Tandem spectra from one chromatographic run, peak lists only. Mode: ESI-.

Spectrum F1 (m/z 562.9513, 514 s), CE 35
m_z <- c(556.331, 554.415, 540.376, 519.751, 515.873, 489.184, 484.089, 474.733, 431.388, 427.354, 413.374, 279.300, 269.054)
rel <- c(3, 13, 22, 4, 4, 5, 5, 9, 16, 8, 6, 4, 100)

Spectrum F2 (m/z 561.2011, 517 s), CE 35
m_z <- c(552.471, 543.792, 542.637, 539.552, 537.948, 517.772, 516.982, 515.102, 499.757, 476.714, 472.950, 414.848, 399.025, 253.114)
rel <- c(20, 29, 100, 26, 9, 11, 81, 54, 12, 25, 7, 35, 17, 15)

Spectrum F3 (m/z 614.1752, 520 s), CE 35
m_z <- c(599.831, 595.139, 591.104, 568.919, 567.908, 551.820, 523.957, 467.998, 435.919)
rel <- c(44, 70, 100, 50, 69, 10, 6, 31, 20)

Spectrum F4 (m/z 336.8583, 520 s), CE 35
m_z <- c(292.808, 291.068, 290.189, 262.895, 256.088, 247.053, 245.133, 207.047, 190.869, 146.844)
rel <- c(100, 32, 4, 12, 3, 4, 7, 5, 89, 8)

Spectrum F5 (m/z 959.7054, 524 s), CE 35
m_z <- c(931.668, 885.322)
rel <- c(100, 44)

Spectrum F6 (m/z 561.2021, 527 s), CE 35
m_z <- c(537.935, 530.603, 515.219, 489.652, 487.701, 473.234, 471.038, 414.932)
rel <- c(78, 30, 56, 87, 37, 31, 100, 38)

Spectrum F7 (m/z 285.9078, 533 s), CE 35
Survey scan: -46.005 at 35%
m_z <- c(241.814, 239.952, 198.062)
rel <- c(15, 100, 3)

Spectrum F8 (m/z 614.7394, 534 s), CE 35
m_z <- c(607.516, 592.346, 571.713, 570.063, 551.127, 527.573, 526.624, 468.847)
rel <- c(13, 100, 14, 9, 96, 19, 28, 34)

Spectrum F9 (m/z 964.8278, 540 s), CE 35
m_z <- c(955.771, 942.298, 867.029)
rel <- c(42, 100, 35)

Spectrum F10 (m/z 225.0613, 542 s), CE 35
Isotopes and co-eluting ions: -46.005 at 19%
m_z <- c(207.024, 180.897, 178.933)
rel <- c(12, 4, 100)

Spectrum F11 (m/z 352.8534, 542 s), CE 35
m_z <- c(338.160, 322.766, 309.006, 308.045, 307.034, 290.788, 269.269, 264.947, 262.803, 234.925, 218.895, 191.020, 147.023)
rel <- c(2, 3, 20, 6, 13, 2, 3, 25, 100, 7, 5, 7, 3)

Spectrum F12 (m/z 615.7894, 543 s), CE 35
m_z <- c(615.787, 597.958, 593.406, 569.831, 525.576, 471.447, 469.297, 425.145)
rel <- c(29, 28, 54, 100, 77, 56, 58, 14)

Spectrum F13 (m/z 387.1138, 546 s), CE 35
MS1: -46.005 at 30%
m_z <- c(369.010, 351.338, 341.087)
rel <- c(6, 3, 100)

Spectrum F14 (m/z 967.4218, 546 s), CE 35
m_z <- c(883.897, 876.842)
rel <- c(81, 100)

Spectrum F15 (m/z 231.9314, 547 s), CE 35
m_z <- c(187.955, 143.881)
rel <- c(100, 2)

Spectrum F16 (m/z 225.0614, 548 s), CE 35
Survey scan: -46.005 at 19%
m_z <- c(207.029, 181.003, 179.035, 165.213, 154.021)
rel <- c(13, 8, 100, 3, 3)

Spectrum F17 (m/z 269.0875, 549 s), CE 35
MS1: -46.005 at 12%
m_z <- c(250.979, 241.053, 224.980, 222.999, 179.227, 163.033, 150.912)
rel <- c(9, 2, 18, 100, 3, 3, 6)

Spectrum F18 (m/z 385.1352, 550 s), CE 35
m_z <- c(376.082, 355.084, 353.161, 340.877, 339.944, 339.133, 313.923, 312.808, 287.245)
rel <- c(6, 5, 2, 7, 3, 100, 4, 2, 2)

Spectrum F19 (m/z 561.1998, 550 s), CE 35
m_z <- c(545.563, 542.965, 538.824, 518.228, 516.797, 515.009, 496.555, 486.781, 472.063, 415.347)
rel <- c(66, 25, 19, 67, 64, 82, 100, 11, 23, 24)

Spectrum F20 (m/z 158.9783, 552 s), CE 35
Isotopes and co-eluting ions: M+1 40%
m_z <- c(130.951, 114.875)
rel <- c(6, 100)

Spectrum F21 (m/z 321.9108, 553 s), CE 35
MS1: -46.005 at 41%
m_z <- c(305.963, 303.971, 278.049, 276.007)
rel <- c(2, 10, 4, 100)

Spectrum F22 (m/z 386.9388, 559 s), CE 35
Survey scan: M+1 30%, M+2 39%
m_z <- c(272.974)
rel <- c(100)

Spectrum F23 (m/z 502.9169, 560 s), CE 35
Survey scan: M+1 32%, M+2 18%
m_z <- c(388.938, 388.008, 386.959, 275.070, 274.010, 272.998, 158.989)
rel <- c(95, 100, 57, 29, 31, 56, 4)

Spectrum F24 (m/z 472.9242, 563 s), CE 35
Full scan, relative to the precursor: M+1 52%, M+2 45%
m_z <- c(427.007)
rel <- c(100)

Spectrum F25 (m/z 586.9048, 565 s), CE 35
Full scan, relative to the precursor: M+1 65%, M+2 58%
m_z <- c(559.059, 542.957, 540.966, 540.307, 427.229)
rel <- c(3, 4, 100, 5, 5)

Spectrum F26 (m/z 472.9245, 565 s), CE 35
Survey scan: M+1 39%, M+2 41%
m_z <- c(426.976)
rel <- c(100)

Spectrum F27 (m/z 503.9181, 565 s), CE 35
m_z <- c(459.001, 390.000, 388.962, 388.092, 386.974, 276.051, 274.974, 274.019, 273.008, 158.986)
rel <- c(4, 36, 100, 36, 27, 5, 34, 19, 29, 3)

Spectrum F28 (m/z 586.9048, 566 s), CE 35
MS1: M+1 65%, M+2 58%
m_z <- c(542.780, 475.003, 429.113, 273.030)
rel <- c(100, 7, 5, 2)

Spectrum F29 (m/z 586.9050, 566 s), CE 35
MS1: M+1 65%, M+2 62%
m_z <- c(559.007, 543.088, 540.891, 529.357, 473.062, 472.314, 427.009)
rel <- c(4, 4, 100, 3, 4, 4, 11)

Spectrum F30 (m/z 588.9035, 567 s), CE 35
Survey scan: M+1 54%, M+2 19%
m_z <- c(561.137, 543.002, 542.397, 475.025, 429.137, 427.112, 272.856)
rel <- c(3, 100, 21, 8, 3, 3, 3)

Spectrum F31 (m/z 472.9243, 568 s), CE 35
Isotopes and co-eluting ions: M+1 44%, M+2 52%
m_z <- c(427.003)
rel <- c(100)

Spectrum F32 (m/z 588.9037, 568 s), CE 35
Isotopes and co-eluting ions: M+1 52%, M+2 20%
m_z <- c(560.993, 543.605, 542.918, 542.036, 475.065, 429.238, 272.949)
rel <- c(3, 2, 100, 20, 10, 8, 2)

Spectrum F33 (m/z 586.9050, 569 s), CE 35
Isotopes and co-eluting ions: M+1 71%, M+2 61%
m_z <- c(558.945, 542.988, 540.937, 540.323, 531.165, 516.145, 473.170, 470.950, 454.880, 429.133, 426.834, 400.282)
rel <- c(4, 10, 100, 5, 9, 2, 12, 2, 3, 2, 3, 3)

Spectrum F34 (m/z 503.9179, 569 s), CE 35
m_z <- c(459.050, 390.030, 388.967, 388.136, 387.005, 276.078, 275.030, 274.083, 272.978, 158.947)
rel <- c(2, 29, 100, 30, 28, 6, 33, 16, 29, 3)

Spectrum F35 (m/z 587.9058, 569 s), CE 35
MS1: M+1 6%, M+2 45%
m_z <- c(542.004, 541.391, 474.024, 473.117, 428.078, 272.987)
rel <- c(100, 21, 7, 3, 2, 2)

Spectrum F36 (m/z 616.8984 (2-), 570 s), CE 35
m_z <- c(502.945, 502.029, 500.960, 389.058, 388.030, 387.000, 275.006, 273.966, 273.007)
rel <- c(100, 59, 36, 14, 11, 10, 4, 3, 9)

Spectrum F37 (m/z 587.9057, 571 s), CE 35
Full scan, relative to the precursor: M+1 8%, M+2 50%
m_z <- c(578.438, 569.555, 561.167, 560.100, 552.644, 545.432, 544.046, 541.934, 541.046, 515.977, 514.318, 493.250, 490.076, 473.959, 472.707, 469.050, 428.018)
rel <- c(16, 2, 3, 4, 11, 15, 4, 100, 18, 4, 4, 5, 6, 3, 4, 8, 5)

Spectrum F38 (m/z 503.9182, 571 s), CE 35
m_z <- c(389.988, 388.931, 388.000, 386.946, 276.024, 275.022, 274.037, 272.993, 158.937)
rel <- c(37, 100, 29, 24, 6, 35, 17, 29, 5)

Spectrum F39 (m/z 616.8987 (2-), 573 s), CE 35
m_z <- c(502.917, 501.956, 500.914, 388.982, 387.935, 386.930, 274.985, 274.028, 273.018)
rel <- c(100, 53, 30, 10, 8, 13, 3, 3, 6)

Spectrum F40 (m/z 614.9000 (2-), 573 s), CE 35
m_z <- c(500.932, 387.004, 273.075)
rel <- c(100, 18, 5)

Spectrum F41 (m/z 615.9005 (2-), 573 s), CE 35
m_z <- c(502.013, 500.914, 388.027, 386.952, 274.032, 272.980)
rel <- c(100, 96, 13, 25, 4, 9)

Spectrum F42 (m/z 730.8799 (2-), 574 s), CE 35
m_z <- c(1187.721, 1073.423, 959.917, 958.801, 957.703, 656.936, 616.960, 615.955, 614.859, 502.934, 502.100, 500.881, 389.028, 387.946, 386.916, 274.977, 274.034, 272.949)
rel <- c(9, 3, 4, 2, 2, 8, 100, 47, 28, 57, 33, 30, 10, 5, 12, 4, 3, 15)

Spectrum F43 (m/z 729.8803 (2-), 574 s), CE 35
m_z <- c(701.868, 683.890, 674.027, 672.986, 657.096, 655.943, 654.913, 615.897, 614.808, 501.982, 500.909, 388.051, 386.994, 272.993)
rel <- c(2, 3, 2, 2, 2, 8, 3, 55, 100, 27, 59, 4, 14, 8)

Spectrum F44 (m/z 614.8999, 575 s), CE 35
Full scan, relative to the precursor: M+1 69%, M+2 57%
m_z <- c(500.911, 386.948, 272.884)
rel <- c(100, 16, 6)

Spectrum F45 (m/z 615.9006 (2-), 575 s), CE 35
m_z <- c(501.897, 500.873, 387.924, 386.945, 272.915)
rel <- c(100, 81, 14, 15, 7)

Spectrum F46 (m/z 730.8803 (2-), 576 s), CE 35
m_z <- c(1187.664, 1186.804, 1073.766, 1072.951, 959.711, 957.819, 657.039, 616.862, 616.010, 614.860, 502.974, 502.144, 500.957, 389.010, 388.050, 386.964, 275.025, 273.963, 273.053)
rel <- c(7, 4, 3, 2, 6, 3, 6, 100, 54, 25, 44, 33, 37, 9, 6, 9, 5, 3, 10)

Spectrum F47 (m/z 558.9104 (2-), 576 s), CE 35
m_z <- c(515.159, 512.962, 502.854, 444.086, 443.128, 174.859)
rel <- c(32, 100, 25, 6, 11, 48)

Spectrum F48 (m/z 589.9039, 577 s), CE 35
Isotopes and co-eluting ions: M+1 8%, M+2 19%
m_z <- c(581.155, 563.177, 562.253, 544.000, 543.188, 516.127, 487.800, 475.843, 474.952, 474.003, 463.108, 444.391, 265.083)
rel <- c(9, 11, 11, 100, 85, 5, 9, 6, 13, 21, 9, 12, 5)

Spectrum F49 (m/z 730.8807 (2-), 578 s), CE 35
m_z <- c(1187.654, 656.971, 616.968, 615.901, 614.871, 502.958, 502.002, 500.950, 389.014, 387.986, 386.896, 275.055, 273.983, 273.022)
rel <- c(3, 4, 100, 35, 21, 52, 27, 28, 6, 4, 7, 3, 3, 10)

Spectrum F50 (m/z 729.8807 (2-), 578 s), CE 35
m_z <- c(684.034, 672.737, 655.943, 655.039, 615.826, 614.803, 501.908, 500.907, 387.849, 386.935, 274.016, 272.957)
rel <- c(3, 2, 5, 3, 69, 100, 41, 78, 4, 12, 2, 13)

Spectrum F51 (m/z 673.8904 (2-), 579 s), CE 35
m_z <- c(692.888, 599.906, 560.084, 545.359, 290.947, 288.648, 273.166)
rel <- c(18, 100, 48, 12, 84, 58, 12)

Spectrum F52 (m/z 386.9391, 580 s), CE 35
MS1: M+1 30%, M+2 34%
m_z <- c(272.944)
rel <- c(100)

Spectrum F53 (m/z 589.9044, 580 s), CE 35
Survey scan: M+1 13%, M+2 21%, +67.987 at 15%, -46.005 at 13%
m_z <- c(571.387, 562.002, 545.803, 544.022, 542.880, 531.253, 504.931, 492.195, 489.958, 475.868, 475.084, 472.659, 429.338, 268.064)
rel <- c(8, 10, 5, 100, 90, 7, 4, 3, 19, 4, 16, 5, 25, 4)

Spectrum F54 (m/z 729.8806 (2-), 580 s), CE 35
m_z <- c(682.944, 674.061, 673.074, 655.910, 654.940, 627.930, 615.919, 614.831, 610.018, 501.974, 500.924, 388.021, 386.997, 272.965)
rel <- c(3, 2, 2, 12, 6, 4, 36, 100, 2, 19, 75, 3, 12, 12)

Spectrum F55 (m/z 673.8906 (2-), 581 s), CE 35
m_z <- c(645.799, 618.110, 599.903, 585.178, 289.853)
rel <- c(100, 54, 74, 61, 28)

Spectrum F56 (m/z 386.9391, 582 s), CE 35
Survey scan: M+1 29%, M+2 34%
m_z <- c(272.967)
rel <- c(100)

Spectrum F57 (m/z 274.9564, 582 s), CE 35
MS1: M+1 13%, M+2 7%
m_z <- c(230.927, 229.903, 200.975, 160.934, 159.962, 158.917, 116.943, 114.979)
rel <- c(51, 13, 3, 85, 36, 100, 4, 6)

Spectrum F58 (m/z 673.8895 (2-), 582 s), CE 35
m_z <- c(630.740, 630.136, 615.742, 600.023, 572.069, 561.228, 560.054)
rel <- c(100, 36, 17, 95, 53, 97, 21)

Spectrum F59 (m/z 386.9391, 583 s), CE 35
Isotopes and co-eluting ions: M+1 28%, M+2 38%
m_z <- c(272.962)
rel <- c(100)

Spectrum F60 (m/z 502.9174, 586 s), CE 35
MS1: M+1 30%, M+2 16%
m_z <- c(388.927, 388.005, 386.995, 275.039, 273.935, 272.977, 158.880)
rel <- c(94, 100, 67, 32, 34, 53, 4)

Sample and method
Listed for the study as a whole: Petroselinum crispum, blank sample
Acquired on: LTQ-FT (Thermo Fisher Scientific)
Sample: cultivar: Paramount; treatment: cultivation shelf grown, 34S labeled; organism: Petroselinum crispum
Dataset: LC-MS analysis of parsley
Repository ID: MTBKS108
